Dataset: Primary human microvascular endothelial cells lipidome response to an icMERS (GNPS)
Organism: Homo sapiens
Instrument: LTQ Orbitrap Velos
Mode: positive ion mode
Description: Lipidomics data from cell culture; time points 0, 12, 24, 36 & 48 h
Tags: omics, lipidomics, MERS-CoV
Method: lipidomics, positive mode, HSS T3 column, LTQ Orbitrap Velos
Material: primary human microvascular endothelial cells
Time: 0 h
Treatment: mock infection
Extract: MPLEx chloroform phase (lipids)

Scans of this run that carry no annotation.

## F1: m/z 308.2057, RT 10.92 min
207.112 (100)
224.139 (62)
290.189 (8)
102.091 (6)
123.117 (5)
110.104 (5)
109.101 (5)
95.085 (4)
272.209 (4)
291.167 (3)

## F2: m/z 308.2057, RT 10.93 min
290.264 (100)
207.111 (89)
291.299 (55)
224.171 (48)
272.224 (20)
225.116 (13)
253.234 (9)
221.194 (9)
277.217 (8)
266.306 (7)
208.192 (7)
252.290 (6)
263.305 (6)
232.211 (5)
248.232 (5)
276.277 (5)
182.140 (5)
150.194 (4)
230.227 (4)
167.131 (4)
135.146 (4)
262.275 (4)

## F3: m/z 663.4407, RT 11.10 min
646.439 (100)
603.468 (63)
607.476 (30)
551.446 (4)
655.235 (4)
647.118 (3)

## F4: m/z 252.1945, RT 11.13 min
234.194 (100)
210.135 (85)
150.063 (59)
109.101 (49)
139.931 (42)
208.984 (38)
116.050 (37)
188.927 (36)

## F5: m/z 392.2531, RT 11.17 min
308.196 (100)
374.242 (50)
307.183 (37)
306.180 (12)

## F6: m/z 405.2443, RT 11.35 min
303.180 (100)
375.250 (62)
170.141 (33)
291.193 (21)
321.191 (10)
169.133 (9)
219.123 (3)

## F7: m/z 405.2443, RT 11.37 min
303.193 (100)
375.278 (86)
170.167 (10)
387.287 (4)

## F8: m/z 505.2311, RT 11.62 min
487.278 (100)
393.262 (95)
488.377 (32)
447.313 (28)
227.052 (26)
449.057 (19)
496.698 (14)
469.511 (13)
473.280 (10)
442.319 (10)
417.453 (9)
460.387 (9)
445.354 (9)
399.241 (8)
429.381 (8)
459.477 (7)
467.370 (7)
245.172 (7)
407.443 (7)
383.248 (7)
263.199 (6)
185.159 (6)

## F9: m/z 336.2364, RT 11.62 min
318.183 (100)
117.055 (88)
318.238 (86)
95.085 (82)
234.155 (73)
264.162 (72)
109.100 (67)
266.179 (62)
120.089 (60)
233.151 (60)
122.054 (54)
149.060 (53)
203.176 (46)
111.116 (46)
240.063 (43)
135.992 (42)
318.279 (42)
204.066 (41)
110.068 (40)
90.063 (38)
328.230 (36)

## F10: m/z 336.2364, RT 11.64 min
291.246 (100)
318.322 (88)
319.296 (25)
304.291 (15)
300.302 (14)
280.189 (14)
308.288 (13)
290.065 (9)
196.157 (8)
235.260 (8)
266.313 (8)
195.196 (6)
179.163 (6)
301.347 (6)
294.259 (6)
278.280 (5)
210.244 (5)
230.288 (5)
122.132 (5)
234.130 (5)
151.199 (4)
273.197 (4)

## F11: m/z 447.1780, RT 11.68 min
341.131 (100)
438.418 (77)
430.330 (63)
429.296 (56)
289.106 (33)
219.153 (27)
233.122 (22)
251.156 (20)
355.210 (18)
179.050 (16)
307.207 (15)
249.082 (13)
389.273 (12)
431.208 (11)
181.149 (10)
111.050 (9)
279.003 (9)
339.168 (9)
99.088 (9)
129.042 (9)
401.477 (9)
217.120 (8)

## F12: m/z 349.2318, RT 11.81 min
331.288 (100)
303.224 (17)
195.169 (11)
249.115 (11)
199.230 (10)
279.303 (10)
313.302 (8)
291.251 (8)
233.209 (7)
151.119 (7)
293.129 (7)
133.163 (6)
332.268 (6)
321.399 (5)
163.026 (5)
109.136 (5)
137.150 (4)
209.252 (4)
265.263 (4)
289.337 (4)
235.205 (4)
165.158 (4)

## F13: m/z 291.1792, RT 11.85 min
273.186 (100)
169.122 (34)
235.163 (29)
291.179 (16)
151.082 (15)
179.060 (9)
149.063 (8)
249.250 (7)
207.188 (7)
245.229 (6)
255.194 (6)
221.079 (5)
109.091 (5)
233.199 (5)
123.075 (4)
177.129 (4)
165.116 (4)
217.237 (4)
203.209 (3)
231.235 (3)
247.156 (3)
135.117 (3)

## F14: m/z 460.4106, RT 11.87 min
348.318 (100)
321.296 (32)
140.122 (13)
349.284 (8)
443.350 (6)
442.423 (5)

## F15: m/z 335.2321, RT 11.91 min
317.248 (100)
265.187 (69)
303.255 (44)
195.114 (28)
233.200 (12)
119.080 (12)
177.165 (12)
123.152 (11)
229.247 (9)
289.263 (9)
223.181 (9)
299.247 (9)
277.270 (8)
209.267 (8)
279.282 (7)
133.160 (7)
149.103 (6)
293.291 (6)
213.182 (6)
165.177 (5)
318.312 (5)
219.213 (5)

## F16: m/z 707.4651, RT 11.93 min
690.491 (100)
647.493 (86)
691.524 (22)
699.024 (4)

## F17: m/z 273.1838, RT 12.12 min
255.177 (100)
217.255 (27)
149.061 (11)
245.221 (9)
189.168 (8)
203.126 (7)
256.167 (6)
163.145 (5)
135.167 (5)
177.152 (5)
215.164 (5)
151.027 (4)
231.189 (4)
227.262 (4)
175.210 (3)
213.204 (3)

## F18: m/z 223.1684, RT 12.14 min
205.172 (100)
223.168 (35)
139.102 (14)
149.111 (12)
165.177 (11)
177.206 (10)
167.127 (9)
147.164 (8)
153.148 (5)
163.209 (5)
207.087 (5)
195.184 (4)
179.207 (4)
113.141 (3)
109.135 (3)
107.124 (3)

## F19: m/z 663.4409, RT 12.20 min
646.483 (100)
603.457 (59)
607.473 (28)
551.435 (6)
655.223 (5)

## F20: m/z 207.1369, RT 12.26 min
189.220 (100)
123.083 (54)
137.162 (41)
149.146 (30)
165.100 (22)
179.201 (15)
95.103 (14)
135.143 (13)
57.021 (11)
161.146 (10)
133.110 (6)
147.180 (6)
111.113 (5)
107.144 (5)
113.147 (3)

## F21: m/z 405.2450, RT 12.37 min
303.181 (100)
375.250 (59)
170.141 (42)
291.193 (14)
169.133 (11)
321.191 (10)

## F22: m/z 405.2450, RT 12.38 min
303.167 (100)
375.233 (81)
170.174 (16)
169.147 (4)
387.267 (4)

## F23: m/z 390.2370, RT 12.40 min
306.250 (100)
307.168 (18)
362.254 (5)
223.121 (5)

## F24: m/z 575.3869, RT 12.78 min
133.085 (100)
277.215 (91)
165.090 (52)
403.231 (50)
233.189 (38)
177.111 (33)
515.355 (28)
209.116 (28)
121.064 (26)
321.241 (15)
147.080 (13)
359.204 (8)
315.179 (8)
191.106 (7)
221.137 (6)
131.070 (5)
211.132 (5)
406.324 (5)
271.152 (4)
259.206 (4)
149.095 (3)

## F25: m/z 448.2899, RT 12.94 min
390.266 (100)
439.809 (19)
431.353 (11)
430.290 (9)
403.398 (7)
393.226 (4)
440.513 (4)
390.935 (4)
290.268 (3)

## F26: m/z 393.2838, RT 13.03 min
309.200 (100)
375.246 (65)
308.187 (50)
307.183 (26)
333.239 (16)
261.145 (16)
149.059 (12)
337.023 (11)
233.150 (10)
208.115 (7)
291.183 (7)
207.113 (7)
335.304 (5)
306.180 (5)
271.135 (5)
337.188 (5)
290.248 (4)
119.085 (4)
123.117 (3)

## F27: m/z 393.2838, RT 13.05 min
376.280 (100)
375.324 (91)
309.229 (16)
308.227 (7)
261.164 (3)
291.150 (3)

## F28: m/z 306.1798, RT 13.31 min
306.180 (100)
213.240 (6)
222.123 (5)
223.107 (3)
91.054 (3)
212.237 (3)
92.057 (2)

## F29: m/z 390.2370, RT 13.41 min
306.235 (100)
307.170 (16)
362.226 (5)
223.150 (4)

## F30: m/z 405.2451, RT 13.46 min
303.223 (100)
375.289 (84)
170.173 (24)
169.184 (7)
387.365 (6)
303.899 (3)

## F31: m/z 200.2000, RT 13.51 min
200.197 (100)
183.153 (21)
182.210 (12)
158.907 (5)
154.154 (4)
125.147 (3)
158.046 (3)
83.089 (2)
147.186 (2)
140.047 (2)
99.052 (2)
123.142 (2)
97.120 (1)
164.150 (1)
112.136 (1)
155.191 (1)
139.098 (1)
160.017 (1)
141.101 (1)

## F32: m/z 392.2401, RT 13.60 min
392.244 (100)
308.189 (52)
307.183 (36)
374.242 (23)
306.180 (11)
290.181 (6)
364.250 (2)

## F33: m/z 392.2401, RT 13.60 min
374.251 (100)
308.213 (53)
307.225 (19)
290.186 (14)
309.182 (7)
306.175 (6)
364.259 (4)
375.247 (3)
289.185 (3)

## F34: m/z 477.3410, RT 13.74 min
390.262 (100)
459.371 (14)
102.109 (4)
419.378 (4)
460.291 (4)

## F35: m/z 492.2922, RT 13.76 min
379.277 (100)
475.306 (97)
380.336 (69)
447.248 (66)
405.250 (59)
483.832 (55)
474.413 (51)
392.830 (14)
429.303 (11)
363.281 (10)
364.323 (10)
391.230 (9)
434.364 (9)
390.272 (9)
484.436 (9)
209.259 (9)
362.279 (8)
457.317 (8)
341.160 (8)
404.162 (7)

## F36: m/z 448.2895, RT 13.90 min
390.251 (100)
439.878 (29)
431.309 (6)
430.377 (5)
342.253 (4)
403.223 (3)

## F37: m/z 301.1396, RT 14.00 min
283.224 (100)
140.147 (86)
264.054 (75)
245.234 (39)
149.087 (31)
141.187 (29)
292.148 (26)
217.198 (26)
243.200 (24)
201.167 (21)
273.302 (20)
135.095 (19)
179.199 (17)
255.299 (16)
231.237 (15)
259.203 (15)
227.226 (12)
203.215 (11)
215.268 (10)
137.094 (9)
265.182 (9)
284.274 (8)

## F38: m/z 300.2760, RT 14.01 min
300.276 (100)
140.143 (38)
263.732 (16)
264.233 (4)
141.146 (2)
239.237 (1)
282.276 (1)
291.764 (1)

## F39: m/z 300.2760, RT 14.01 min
140.114 (100)
263.958 (56)
282.243 (41)
283.203 (27)
291.733 (22)
141.144 (13)
239.290 (5)
283.820 (4)
265.276 (4)
244.269 (4)

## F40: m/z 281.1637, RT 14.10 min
263.249 (100)
207.057 (88)
206.073 (42)
245.245 (27)
205.059 (27)
151.059 (17)
223.201 (16)
150.014 (12)
149.026 (11)
235.201 (10)
123.158 (8)
225.233 (6)
109.148 (6)
137.128 (5)
179.176 (5)
155.072 (4)
165.133 (4)
264.320 (4)
169.215 (4)
197.224 (4)
95.122 (4)
139.113 (4)

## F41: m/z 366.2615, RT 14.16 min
348.278 (100)
349.248 (38)
331.233 (10)
297.120 (10)
330.320 (10)
321.269 (9)
308.272 (7)
306.289 (5)
149.164 (4)
309.322 (4)
240.151 (4)
338.384 (4)
278.240 (3)
294.293 (3)

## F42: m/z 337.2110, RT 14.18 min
319.304 (100)
301.286 (29)
281.254 (13)
191.208 (11)
209.166 (10)
177.194 (8)
283.251 (7)
320.266 (7)
263.211 (6)
151.133 (6)
251.236 (6)
109.131 (5)
235.261 (5)
249.159 (5)
223.277 (4)
195.140 (4)
179.142 (4)
193.129 (4)
125.077 (4)
277.190 (4)
279.219 (4)
149.144 (4)

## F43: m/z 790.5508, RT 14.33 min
227.200 (100)
605.548 (24)
133.085 (14)
177.112 (4)

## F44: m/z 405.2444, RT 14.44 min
303.181 (100)
375.250 (60)
170.141 (53)
291.193 (20)
169.133 (13)
321.191 (9)
219.124 (3)

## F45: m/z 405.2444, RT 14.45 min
303.190 (100)
375.272 (84)
170.124 (18)
387.335 (5)
169.128 (4)
303.811 (4)

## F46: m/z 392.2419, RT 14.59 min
392.244 (100)
308.186 (56)
307.184 (30)
306.181 (11)
374.244 (7)

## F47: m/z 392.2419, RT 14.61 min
374.267 (100)
308.197 (43)
307.206 (33)
290.202 (10)
306.196 (9)
309.186 (4)
289.194 (4)
375.193 (3)

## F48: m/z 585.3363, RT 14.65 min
371.268 (100)
216.126 (80)
568.545 (19)
538.367 (12)
298.179 (11)
567.452 (10)
540.493 (6)
453.427 (5)
576.813 (5)
331.284 (4)
574.456 (4)
159.030 (4)
255.221 (4)
416.368 (4)
372.220 (4)
397.358 (4)

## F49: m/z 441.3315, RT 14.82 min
315.246 (100)
423.378 (20)
433.089 (8)
424.354 (7)
381.334 (6)
367.341 (5)
291.284 (5)
396.466 (4)
378.441 (4)
335.381 (4)
165.162 (3)
309.334 (3)

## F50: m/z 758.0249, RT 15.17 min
657.771 (100)
740.683 (92)
339.975 (63)
749.380 (56)
739.664 (32)
698.614 (25)
658.523 (21)
646.707 (19)
502.928 (19)
184.123 (19)
727.849 (19)
723.644 (18)
645.494 (17)
699.555 (17)
721.591 (17)
741.633 (16)
681.661 (15)
341.054 (15)
725.255 (14)
711.304 (14)
255.303 (14)
662.547 (13)

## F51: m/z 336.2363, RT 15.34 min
319.348 (100)
301.337 (35)
318.276 (19)
273.265 (13)
291.266 (12)
240.241 (5)
147.172 (5)
198.198 (5)
280.305 (5)
224.237 (4)
254.300 (3)
226.207 (3)

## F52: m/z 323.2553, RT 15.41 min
307.321 (100)
279.169 (64)
306.325 (57)
289.308 (8)
296.319 (7)
268.241 (7)
184.227 (5)
278.340 (5)
198.212 (5)
305.345 (5)
123.105 (5)
149.120 (4)
269.148 (4)
265.286 (3)
226.265 (3)
264.160 (3)
165.207 (3)

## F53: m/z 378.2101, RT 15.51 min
360.308 (100)
361.316 (65)
304.236 (34)
333.370 (25)
332.280 (19)
99.007 (18)
342.334 (16)
346.317 (15)
228.257 (13)
115.111 (12)
294.201 (11)
196.206 (11)
195.149 (11)
113.026 (10)
318.172 (10)
308.304 (9)
350.393 (9)
234.189 (8)
227.275 (8)
139.168 (7)
322.286 (7)
248.200 (6)

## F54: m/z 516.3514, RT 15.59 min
471.333 (100)
499.374 (59)
359.211 (53)
498.385 (11)
404.366 (9)
377.385 (4)
277.221 (4)
507.607 (4)
387.185 (4)
453.232 (4)
472.182 (3)
321.317 (3)

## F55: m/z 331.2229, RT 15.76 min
261.139 (100)
313.239 (26)
149.091 (9)
303.262 (8)
209.156 (7)
312.330 (6)
275.132 (6)
191.202 (5)
247.173 (5)
229.160 (5)
285.209 (5)
203.221 (4)
262.193 (4)
271.185 (4)
219.142 (4)
279.142 (3)

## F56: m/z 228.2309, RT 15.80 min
211.179 (100)
193.190 (74)
210.189 (33)
175.194 (31)
166.145 (6)
170.095 (4)
109.085 (4)
129.035 (3)

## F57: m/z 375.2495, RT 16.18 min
375.250 (100)
291.193 (94)
274.167 (8)
318.180 (7)
259.143 (5)
315.228 (3)

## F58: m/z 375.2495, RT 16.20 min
291.242 (100)
274.208 (68)
259.188 (34)
318.260 (19)
317.263 (17)
357.347 (15)
358.313 (6)
331.321 (6)
292.243 (6)
315.238 (5)
301.193 (5)
217.197 (5)
293.233 (5)
330.292 (4)
319.234 (4)
290.363 (3)

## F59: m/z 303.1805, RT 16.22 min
246.850 (100)
285.228 (61)
190.834 (47)
219.171 (16)
149.109 (9)
135.116 (8)
257.255 (8)
233.188 (7)
201.130 (7)
220.144 (7)
215.196 (5)
229.240 (5)
163.209 (5)
177.220 (4)
245.230 (4)
181.208 (4)
205.138 (4)
286.192 (4)
275.270 (4)
179.186 (3)
203.159 (3)
247.784 (3)

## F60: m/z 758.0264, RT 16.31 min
339.973 (100)
740.328 (98)
645.527 (58)
646.581 (54)
741.217 (44)
503.168 (34)
722.784 (32)
281.117 (25)
695.460 (24)
713.517 (22)
429.026 (20)
255.269 (18)
518.389 (17)
699.731 (16)
551.483 (15)
616.119 (15)
722.073 (14)
184.133 (14)
527.435 (13)
547.309 (13)
568.468 (13)
643.595 (13)

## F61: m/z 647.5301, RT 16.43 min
535.401 (100)
508.398 (65)
600.557 (35)
629.498 (11)
526.468 (10)
547.147 (6)
396.227 (6)
536.433 (6)
534.552 (5)
630.444 (4)
140.127 (4)
601.588 (3)
460.525 (3)
509.435 (3)

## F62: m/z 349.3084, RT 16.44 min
349.307 (100)
109.101 (22)
123.116 (18)
151.148 (13)
137.132 (8)
125.096 (8)
111.116 (7)
95.085 (7)
97.064 (7)
149.132 (7)
331.297 (6)
123.080 (6)
331.263 (6)
165.163 (6)
125.132 (5)
191.179 (5)
149.059 (5)
97.101 (5)
121.101 (4)
119.085 (4)
167.142 (4)
237.145 (4)

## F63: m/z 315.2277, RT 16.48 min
315.225 (100)
297.235 (38)
117.077 (33)
298.213 (14)
259.244 (12)
231.177 (7)
193.087 (7)
209.114 (6)
245.253 (6)
133.094 (6)
149.080 (6)
273.168 (5)
165.104 (4)
287.276 (4)
203.203 (4)
269.236 (4)
233.250 (4)
241.261 (4)
227.165 (3)
217.133 (3)
215.155 (2)
191.241 (2)
